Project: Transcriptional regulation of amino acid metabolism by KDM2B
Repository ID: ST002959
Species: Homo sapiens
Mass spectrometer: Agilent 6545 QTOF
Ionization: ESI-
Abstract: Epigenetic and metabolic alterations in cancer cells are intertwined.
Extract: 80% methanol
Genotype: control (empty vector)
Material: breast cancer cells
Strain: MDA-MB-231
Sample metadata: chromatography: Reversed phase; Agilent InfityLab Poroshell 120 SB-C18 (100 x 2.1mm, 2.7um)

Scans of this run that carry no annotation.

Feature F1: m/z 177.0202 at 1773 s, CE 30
177.020 8
175.004 18
146.026 33
141.868 6
133.030 16
131.015 8
113.001 4
101.004 100
100.008 13
92.995 3
78.957 5

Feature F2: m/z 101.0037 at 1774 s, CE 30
101.004 100
74.024 6
71.928 6
57.033 9

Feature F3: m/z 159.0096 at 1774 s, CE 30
159.010 100
130.983 6
130.018 1
114.987 1
102.987 1
101.004 17
100.007 6
97.064 2

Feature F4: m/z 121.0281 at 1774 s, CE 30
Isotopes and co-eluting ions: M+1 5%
121.028 100
100.514 3
98.475 3
95.178 3
72.486 5

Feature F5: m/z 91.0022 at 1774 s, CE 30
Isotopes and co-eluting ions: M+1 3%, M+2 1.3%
84.124 83
72.912 100
72.706 84
56.081 82
53.279 88

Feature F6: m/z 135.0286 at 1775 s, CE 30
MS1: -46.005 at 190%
135.028 100
113.916 36
92.018 30
85.012 29
75.007 93

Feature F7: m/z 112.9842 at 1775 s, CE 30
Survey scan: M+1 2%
112.984 5
68.994 100

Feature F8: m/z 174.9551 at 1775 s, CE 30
146.959 100
146.026 27
145.029 16
130.943 8
118.965 7
101.004 35
100.007 19
75.007 9
72.992 17

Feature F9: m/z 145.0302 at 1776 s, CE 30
145.030 100
128.061 5
102.069 6
101.004 22
87.024 22
65.088 6

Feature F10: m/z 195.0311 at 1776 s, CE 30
160.840 100
130.991 4
89.004 5

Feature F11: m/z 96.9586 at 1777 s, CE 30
96.958 100
79.956 4
78.957 41

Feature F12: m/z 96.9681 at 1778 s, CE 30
79.956 8
78.957 100
71.641 4

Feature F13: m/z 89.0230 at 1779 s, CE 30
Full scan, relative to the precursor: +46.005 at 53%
89.023 100
72.559 11
60.992 17
59.012 8
54.434 6

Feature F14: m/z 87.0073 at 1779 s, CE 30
87.008 100
71.074 30
59.280 28

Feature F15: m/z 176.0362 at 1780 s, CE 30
176.035 13
174.008 7
146.961 11
146.026 67
145.030 5
133.031 15
132.034 5
131.015 7
101.004 100
100.008 27
78.958 3
75.007 4
72.992 5

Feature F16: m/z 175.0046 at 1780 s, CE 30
147.963 3
146.959 100
146.026 31
145.029 13
132.034 3
130.943 6
130.018 3
118.965 7
101.004 31
100.008 23
75.007 5
72.992 13

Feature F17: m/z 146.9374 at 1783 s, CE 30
119.612 54
102.947 100
101.009 52
100.273 54
98.160 49
97.722 54
71.201 97

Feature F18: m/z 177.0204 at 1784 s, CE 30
177.020 10
175.004 17
146.026 34
141.867 6
133.031 18
131.015 6
113.001 3
101.004 100
100.008 11
78.957 4

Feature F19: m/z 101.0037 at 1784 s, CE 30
101.004 100
89.132 8
71.928 10

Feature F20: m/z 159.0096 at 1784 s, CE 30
159.010 100
141.867 1
130.983 4
116.002 2
114.987 1
102.987 1
101.004 15
100.008 5
97.064 1
72.992 1

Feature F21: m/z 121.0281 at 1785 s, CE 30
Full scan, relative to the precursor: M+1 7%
121.028 100
110.888 3
96.429 3
77.193 4
72.486 5
60.268 3
57.179 4
55.597 3

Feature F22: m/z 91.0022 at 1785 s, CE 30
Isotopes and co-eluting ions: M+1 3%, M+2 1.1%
89.449 42
84.179 42
83.963 41
80.008 37
71.626 100
68.222 42

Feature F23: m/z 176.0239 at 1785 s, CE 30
174.009 6
147.963 4
146.960 39
146.026 76
145.029 13
133.030 13
132.034 4
131.014 7
118.965 4
117.035 5
113.001 4
101.004 100
100.008 31
78.957 4
75.007 6
72.992 10

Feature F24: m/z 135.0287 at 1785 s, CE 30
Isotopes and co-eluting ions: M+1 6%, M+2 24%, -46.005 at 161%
135.030 49
129.852 48
75.007 100
68.926 47

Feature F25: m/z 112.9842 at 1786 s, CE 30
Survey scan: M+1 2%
112.985 6
68.994 100

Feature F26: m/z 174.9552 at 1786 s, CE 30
146.959 100
146.026 25
145.029 17
130.943 7
118.965 10
101.004 33
100.008 22
75.007 6
72.992 15

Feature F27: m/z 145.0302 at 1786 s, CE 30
145.030 100
142.076 6
101.004 18
87.024 16
80.091 5

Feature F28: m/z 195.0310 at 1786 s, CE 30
160.840 100
130.991 7
89.004 6

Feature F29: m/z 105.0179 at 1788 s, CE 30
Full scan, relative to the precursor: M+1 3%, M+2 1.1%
105.018 100
75.008 15
72.992 52
59.012 14

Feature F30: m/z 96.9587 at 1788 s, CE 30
96.958 100
79.956 4
78.957 40

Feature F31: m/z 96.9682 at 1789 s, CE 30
79.956 11
78.957 100

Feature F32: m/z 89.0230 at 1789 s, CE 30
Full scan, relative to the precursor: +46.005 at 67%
89.023 100
72.992 9
60.992 23
60.035 7
59.012 13

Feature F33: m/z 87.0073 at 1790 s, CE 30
87.008 100
72.389 24
61.142 24

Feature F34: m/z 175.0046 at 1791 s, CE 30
146.959 100
146.026 35
145.029 17
130.943 7
130.018 3
118.965 8
117.035 3
101.004 35
100.007 21
75.007 6
72.992 15

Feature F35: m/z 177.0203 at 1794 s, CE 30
177.019 8
175.004 19
147.029 3
146.026 35
141.868 6
133.031 16
131.015 7
101.004 100
100.008 14
78.957 4

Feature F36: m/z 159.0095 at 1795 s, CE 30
159.010 100
130.982 5
115.019 2
102.987 1
101.004 18
100.008 5
97.064 1

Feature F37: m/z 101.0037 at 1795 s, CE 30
101.004 100
86.884 6
72.911 10
57.033 8

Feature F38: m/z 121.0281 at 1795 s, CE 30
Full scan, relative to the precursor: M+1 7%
121.028 100
72.486 3
62.423 3

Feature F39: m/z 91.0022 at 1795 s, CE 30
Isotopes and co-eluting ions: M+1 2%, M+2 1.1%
82.955 78
81.300 67
72.911 100
71.739 68
71.050 62
68.571 63
61.557 68

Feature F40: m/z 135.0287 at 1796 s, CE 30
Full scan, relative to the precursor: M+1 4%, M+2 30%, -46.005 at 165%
135.028 100
124.058 43
92.095 39
87.007 47
75.950 34
75.007 43
73.924 39
57.986 43

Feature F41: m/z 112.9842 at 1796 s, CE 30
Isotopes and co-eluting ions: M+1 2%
112.985 5
68.994 100

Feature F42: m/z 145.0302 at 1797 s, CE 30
145.030 100
115.918 6
101.004 21
87.024 27

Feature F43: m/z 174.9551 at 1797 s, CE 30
146.959 100
146.026 23
145.029 14
130.943 9
118.965 9
101.004 34
100.008 18
75.007 6
72.992 17

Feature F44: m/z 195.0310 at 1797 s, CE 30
160.840 100
130.991 6
89.003 4

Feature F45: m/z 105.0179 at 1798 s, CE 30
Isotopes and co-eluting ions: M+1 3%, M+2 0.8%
105.018 100
80.033 2
75.007 9
72.992 46
59.012 14

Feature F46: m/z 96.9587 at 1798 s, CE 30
96.958 100
79.956 4
78.957 36
71.406 1

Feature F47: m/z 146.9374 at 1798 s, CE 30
132.305 69
102.947 100
101.004 98
97.721 76
94.724 70

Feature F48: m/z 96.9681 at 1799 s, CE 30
79.956 11
78.957 100

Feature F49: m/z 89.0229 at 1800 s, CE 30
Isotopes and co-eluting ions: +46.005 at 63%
89.023 100
72.559 10
60.992 13
59.012 9
